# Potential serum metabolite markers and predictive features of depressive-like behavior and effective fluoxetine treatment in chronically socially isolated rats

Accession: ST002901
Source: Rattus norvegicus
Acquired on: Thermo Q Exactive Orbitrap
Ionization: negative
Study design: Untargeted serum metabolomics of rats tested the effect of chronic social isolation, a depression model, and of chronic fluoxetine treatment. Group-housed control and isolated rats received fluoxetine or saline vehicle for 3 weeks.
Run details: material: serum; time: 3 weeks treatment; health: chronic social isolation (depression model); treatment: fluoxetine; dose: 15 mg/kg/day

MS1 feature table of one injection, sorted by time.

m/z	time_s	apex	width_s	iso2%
258.0444	140	1.1e5	10	-
287.0959	140	8.4e4	10	-
248.0236	140	7.5e4	13	-
105.9616	140	4.4e4	17	-
190.0518	140	2.6e4	17	-
114.9377	140	2.6e4	20	-
135.0465	144	3.4e5	10	-
290.1066	144	1.0e5	13	-
165.0413	144	9.2e4	10	-
119.0516	144	7.3e4	10	-
79.9568	144	5.2e4	17	-
101.0255	144	5.2e4	17	-
188.0461	144	1.2e4	30	-
251.0596	147	2.9e5	13	-
134.8960	147	2.7e5	20	-
238.9693	147	2.1e5	13	-
215.1044	147	1.5e5	10	-
259.1298	147	1.1e5	10	-
311.0230	147	1.0e5	20	-
89.0482	147	9.0e4	43	-
229.0178	147	8.6e4	20	-
239.0598	147	4.9e4	13	-
135.8959	147	3.7e4	30	-
188.0362	147	3.4e4	17	-
217.0274	147	3.2e4	13	-
157.0128	147	2.9e4	27	-
189.9505	147	1.3e4	52	-
146.0470	150	4.8e5	13	-
249.0076	150	1.3e5	13	-
108.0468	150	1.2e5	13	-
116.0520	150	1.1e5	13	-
169.0186	150	8.0e4	20	-
136.8928	150	7.5e4	33	-
363.0757	150	6.0e4	13	-
220.0654	150	4.5e4	17	-
218.0211	150	4.4e4	13	-
209.0131	150	3.3e4	13	-
338.1101	150	3.2e4	13	-
385.1507	150	1.9e4	43	-
132.9014	150	1.8e4	17	-
179.0393	150	1.7e4	27	-
635.4532	154	4.9e5	13	-
102.0207	154	1.4e5	27	-
262.9866	154	7.0e4	13	-
698.4494	154	6.5e4	13	-
320.1536	154	2.2e4	13	-
210.0236	157	2.5e5	14	-
218.0133	157	2.4e5	17	-
670.4178	157	2.1e5	14	12
233.1034	157	9.3e4	23	-
633.4372	157	8.2e4	14	-
356.1535	157	8.2e4	24	-
111.0214	157	6.5e4	20	-
645.3956	157	6.2e4	14	-
179.0028	157	4.1e4	10	-
538.3207	157	3.2e4	14	-
235.0087	157	2.6e4	14	-
144.9609	157	1.5e4	40	-
317.0989	161	2.7e5	14	-
290.0629	161	2.3e5	14	-
273.0650	161	2.2e5	14	-
265.0410	161	1.7e5	14	-
605.4059	161	1.4e5	17	-
188.9504	161	1.0e5	49	-
204.0882	161	8.2e4	10	-
206.9775	161	6.1e4	14	-
125.0256	161	6.1e4	16	-
395.0078	161	5.4e4	17	-
184.0623	161	4.9e4	13	-
345.1017	161	2.2e4	14	-
137.0353	161	1.9e4	20	-
170.8342	161	1.4e4	27	-
64.3788	164	3.7e5	10	-
785.3797	164	3.3e5	10	-
142.0520	164	2.8e5	20	-
145.0630	164	2.3e5	13	-
64.4903	164	7.9e4	13	-
73.9708	164	5.9e4	72	-
205.0360	164	5.9e4	20	-
203.9978	164	5.6e4	17	-
326.0834	164	5.1e4	14	-
798.4161	164	4.3e4	13	-
203.0206	164	3.8e4	13	-
249.0981	164	1.7e4	46	-
82.9465	164	1.5e4	20	-
275.0602	164	9.9e3	27	-
126.9373	167	4.3e5	23	-
577.3749	167	3.4e5	13	-
189.0584	167	2.9e5	13	-
165.0236	167	2.8e5	16	-
86.0002	167	2.6e5	23	-
242.0132	167	2.2e5	13	-
400.0498	167	1.5e5	10	-
145.0518	167	1.4e5	16	-
168.0676	167	1.3e5	16	-
177.0414	167	1.2e5	13	-
124.0781	167	1.0e5	13	-
105.0206	167	8.7e4	16	-
262.0027	167	8.7e4	13	-
203.0569	167	8.4e4	33	-
271.1301	167	6.1e4	10	-
151.0412	167	5.7e4	56	-
334.1330	167	4.8e4	16	-
147.0310	167	4.6e4	29	-
190.9661	167	4.0e4	13	-
276.0546	167	3.3e4	23	-
306.9952	167	3.1e4	13	-
173.0465	167	3.0e4	30	-
61.9866	167	2.8e4	33	-
275.1136	167	2.6e4	13	-
90.0196	167	2.1e4	85	-
88.0046	167	1.9e4	20	-
191.0208	167	1.6e4	29	-
122.8997	167	1.2e4	43	-
243.0643	170	3.2e5	13	-
587.3360	170	2.4e5	13	-
202.0729	170	1.9e5	13	-
161.0230	170	1.4e5	13	-
614.3553	170	1.4e5	13	-
373.0307	170	1.4e5	13	-
806.4167	170	1.1e5	13	-
549.3428	170	1.1e5	16	-
245.0613	170	1.0e5	10	-
234.0622	170	1.0e5	16	-
398.1018	170	4.0e4	13	-
144.0677	170	3.8e4	19	-
736.4651	170	2.5e4	13	-
303.1085	170	2.3e4	23	-
167.8375	170	2.2e4	20	-
68.9957	170	1.1e4	26	-
494.2581	174	4.4e5	16	-
680.4029	174	3.9e5	13	-
347.1170	174	3.6e5	19	-
134.0386	174	2.6e5	16	-
708.4338	174	2.4e5	13	-
611.0694	174	2.3e5	10	-
208.0656	174	2.0e5	19	-
164.0131	174	1.9e5	23	-
133.0307	174	1.8e5	16	-
825.3738	174	1.3e5	13	-
253.0929	174	1.2e5	19	-
244.0464	174	1.2e5	16	-
247.0283	174	9.8e4	13	-
496.2747	174	8.3e4	19	-
292.1225	174	8.3e4	19	-
169.0185	174	7.8e4	13	-
272.9922	174	7.7e4	16	-
146.0623	174	6.7e4	13	-
352.1225	174	6.2e4	13	-
853.4074	174	6.2e4	13	-
272.9953	174	6.0e4	16	-
131.0388	174	3.6e4	13	-
246.9919	174	3.4e4	19	-
232.9764	174	2.8e4	16	-
194.0828	174	1.4e4	29	-
160.0416	177	4.8e5	16	-
119.0515	177	3.7e5	16	-
514.0117	177	3.6e5	13	5
187.0256	177	2.5e5	16	-
456.0606	177	1.9e5	13	-
279.0598	177	1.8e5	16	-
227.9611	177	1.3e5	13	-
467.0220	177	1.2e5	13	-
178.0281	177	1.0e5	16	-
523.3275	177	1.0e5	16	-
129.0337	177	9.3e4	16	-
166.0100	177	8.7e4	16	-
108.0468	177	8.0e4	13	-
464.3015	177	8.0e4	13	-
263.0915	177	7.3e4	10	-
153.0204	177	7.0e4	29	-
294.1380	177	5.7e4	13	-
243.9681	177	5.7e4	29	-
362.1644	177	5.4e4	16	-
277.0020	177	5.3e4	13	-
191.0318	177	5.2e4	23	-
188.0572	177	4.9e4	13	-
364.9971	177	4.6e4	19	-
133.0473	177	4.1e4	13	-
68.2532	177	3.8e4	16	-
185.9947	177	3.1e4	19	-
424.0325	177	2.9e4	13	-
120.0468	177	2.4e4	26	-
82.0303	177	2.3e4	36	-
149.0617	177	2.3e4	13	-
144.0465	177	1.7e4	29	-
215.0934	177	1.5e4	33	-
165.0204	177	1.3e4	46	-
191.9946	177	1.3e4	23	-
258.0080	180	3.8e5	13	-
86.0001	180	3.2e5	13	-
218.9973	180	2.6e5	13	-
132.8691	180	2.1e5	36	-
233.0128	180	2.1e5	16	-
179.0029	180	2.0e5	13	-
162.0406	180	2.0e5	10	-
190.0730	180	1.9e5	13	-
128.0316	180	1.7e5	16	-
128.0424	180	1.2e5	16	-
134.8664	180	1.2e5	29	-
155.8753	180	1.2e5	43	-
128.0328	180	9.3e4	16	-
191.0390	180	6.8e4	13	-
206.0503	180	6.7e4	13	-
136.8642	180	6.5e4	26	-
157.8731	180	6.1e4	29	-
278.0994	180	5.8e4	13	-
305.1240	180	5.7e4	13	-
213.0135	180	4.3e4	19	-
237.0442	180	4.3e4	13	-
270.9933	180	4.1e4	13	-
119.0304	180	4.0e4	26	-
218.0674	180	3.8e4	26	-
196.0234	180	2.9e4	16	-
401.1818	180	2.8e4	16	-
290.8740	180	2.7e4	23	-
234.0445	180	2.5e4	10	-
111.0102	180	2.4e4	16	-
121.0057	180	2.3e4	66	-
134.0008	180	2.3e4	82	-
122.0261	180	2.2e4	69	-
353.2002	180	1.3e4	33	-
240.0339	183	2.7e5	16	-
173.0100	183	1.2e5	16	-
412.1170	183	5.0e4	29	-
232.0829	183	3.7e4	16	-
135.0214	183	3.4e4	16	-
228.9849	183	2.8e4	13	-
235.0824	183	2.8e4	13	-
89.0427	183	2.7e4	62	-
166.0475	183	2.6e4	13	-
318.1380	183	2.6e4	19	-
194.0134	183	2.4e4	23	-
140.9874	183	1.8e4	19	-
100.9346	187	2.9e5	29	-
486.0168	187	1.5e5	13	-
144.9245	187	1.2e5	26	-
197.0132	187	8.9e4	16	-
201.0888	187	8.4e4	16	-
461.1235	187	7.0e4	13	-
561.0679	187	6.7e4	13	-
428.0655	187	5.6e4	16	-
99.9268	187	4.6e4	29	-
431.2108	187	3.6e4	23	-
335.0232	187	2.7e4	13	-
101.9349	187	2.7e4	46	-
233.1549	187	2.1e4	49	-
145.9247	187	1.8e4	16	-
113.9902	187	1.7e4	59	-
94.0056	187	1.4e4	62	-
103.0047	190	4.6e5	10	-
266.9944	190	1.8e5	29	-
239.0775	190	1.7e5	16	-
228.0342	190	1.1e5	13	-
197.8086	190	1.1e5	32	-
245.0255	190	9.4e4	16	-
146.0471	190	7.7e4	23	-
248.0776	190	5.7e4	19	-
230.0131	190	5.3e4	16	-
116.9222	190	2.5e4	16	-
797.3805	190	2.2e4	13	-
225.0620	190	2.2e4	36	-
825.4118	190	2.1e4	13	-
324.9693	193	3.5e5	13	-
513.0140	193	2.9e5	19	-
121.0672	193	1.8e5	19	-
165.0566	193	1.8e5	16	-
133.9930	193	1.3e5	13	-
160.8430	193	7.2e4	19	-
162.8402	193	6.9e4	19	-
61.2542	193	6.4e4	19	-
199.8058	193	5.2e4	36	-
243.0159	193	4.6e4	19	-
89.0325	193	3.0e4	23	-
164.8371	193	2.7e4	13	-
595.3851	193	2.6e4	16	-
242.0497	193	2.4e4	16	-
68.0142	193	8.6e3	23	-
489.0165	196	4.0e5	13	-
508.0585	196	2.4e5	16	8
510.9980	196	1.0e5	13	-
322.9535	196	7.4e4	13	-
224.8040	196	4.4e4	13	-
744.3097	196	2.6e4	16	-
528.9877	196	2.5e4	13	-
316.7390	199	1.6e5	13	-
247.0630	203	1.2e5	23	-
136.8929	206	9.6e4	26	-
152.0125	209	5.1e5	13	-
115.0050	209	4.4e5	13	-
164.0519	209	4.3e5	13	-
75.0089	209	4.3e5	13	-
116.9299	209	3.6e5	16	-
146.0622	209	3.3e5	13	-
160.0625	209	3.1e5	13	-
579.3906	209	3.0e5	16	-
154.0156	209	2.9e5	10	-
134.0504	209	2.7e5	16	-
412.1170	209	2.7e5	13	-
265.1475	209	2.3e5	16	-
512.2687	209	2.1e5	13	-
216.8995	209	2.1e5	13	-
83.0255	209	2.0e5	23	-
173.0462	209	2.0e5	16	-
311.1686	209	2.0e5	23	-
231.0348	209	1.9e5	10	-
89.0472	209	1.8e5	19	-
108.0229	209	1.8e5	13	-
72.9932	209	1.6e5	16	-
401.1816	209	1.5e5	10	-
113.0258	209	1.5e5	16	-
217.0179	209	1.5e5	16	-
96.0100	209	1.4e5	26	-
255.9925	209	1.3e5	23	-
173.0827	209	1.3e5	23	-
200.0574	209	1.2e5	16	-
131.0387	209	1.2e5	10	-
125.9302	209	9.7e4	45	-
159.0673	209	8.6e4	16	-
149.0286	209	8.2e4	23	-
142.0519	209	7.0e4	26	-
403.1970	209	7.0e4	16	-
166.0155	209	6.6e4	26	-
135.0308	209	6.4e4	19	-
62.9853	209	6.0e4	23	-
114.0210	209	5.7e4	23	-
143.0362	209	5.6e4	29	-
86.0001	212	5.0e5	26	-
297.0047	212	4.7e5	13	-
119.0318	212	4.6e5	19	-
150.0571	212	4.5e5	10	-
79.9565	212	4.4e5	13	-
267.0724	212	4.3e5	10	-
122.9771	212	4.0e5	19	-
230.9976	212	4.0e5	13	-
116.9085	212	3.7e5	32	-
118.9055	212	3.7e5	19	-
199.0733	212	3.5e5	10	-
119.0398	212	3.5e5	16	-
147.0310	212	3.4e5	16	-
166.0519	212	3.0e5	13	-
171.9836	212	2.6e5	13	-
131.0361	212	2.5e5	16	-
101.0255	212	2.4e5	16	-
195.0669	212	2.1e5	13	-
178.0517	212	2.0e5	16	-
162.0570	212	2.0e5	16	-
253.0354	212	1.9e5	16	-
203.0569	212	1.7e5	19	-
163.0623	212	1.6e5	22	-
131.0725	212	1.5e5	16	-
325.1844	212	1.5e5	13	-
287.1249	212	1.5e5	16	-
345.1551	212	1.5e5	13	-
339.2000	212	1.4e5	16	-
149.0466	212	1.4e5	16	-
119.0419	212	1.3e5	16	-
688.9374	212	1.3e5	13	-
133.0155	212	1.2e5	16	-
130.9311	212	1.1e5	19	-
105.0205	212	1.1e5	16	-
246.0078	212	1.1e5	36	-
119.0015	212	1.0e5	26	-
203.0026	212	9.9e4	26	-
79.9549	212	8.2e4	23	-
183.0055	212	8.2e4	19	-
151.0411	212	8.1e4	23	-
221.0120	212	7.6e4	26	-
159.0309	212	7.4e4	16	-
143.0724	212	7.2e4	23	-
82.9464	212	5.2e4	19	-
210.0087	216	4.6e5	16	-
134.8960	216	3.5e5	26	-
100.0050	216	2.2e5	13	-
99.0097	216	1.9e5	16	-
189.0499	216	1.8e5	19	-
63.9925	216	1.2e5	19	-
130.0522	216	9.2e4	19	-
456.9519	219	3.6e5	10	-
514.9935	219	1.0e5	10	-
289.0024	222	2.5e5	23	-
287.0579	222	2.0e5	13	-
160.8979	222	7.2e4	10	-
150.0333	222	3.9e4	16	-
185.0230	225	3.2e5	16	-
187.0201	225	9.9e4	16	-
160.9924	225	7.9e4	13	-
317.0684	225	4.7e4	13	-
116.0367	229	1.3e5	32	-
537.2487	229	1.2e5	13	-
301.9587	229	1.2e5	13	-
190.0188	229	1.1e5	20	-
239.0776	229	1.0e5	16	-
181.0186	229	6.5e4	16	-
98.0258	229	3.8e4	16	-
297.1191	229	3.0e4	13	-
269.0879	229	2.7e4	16	-
252.0364	229	2.3e4	16	-
209.0421	232	4.5e5	13	-
91.0043	232	3.2e5	19	-
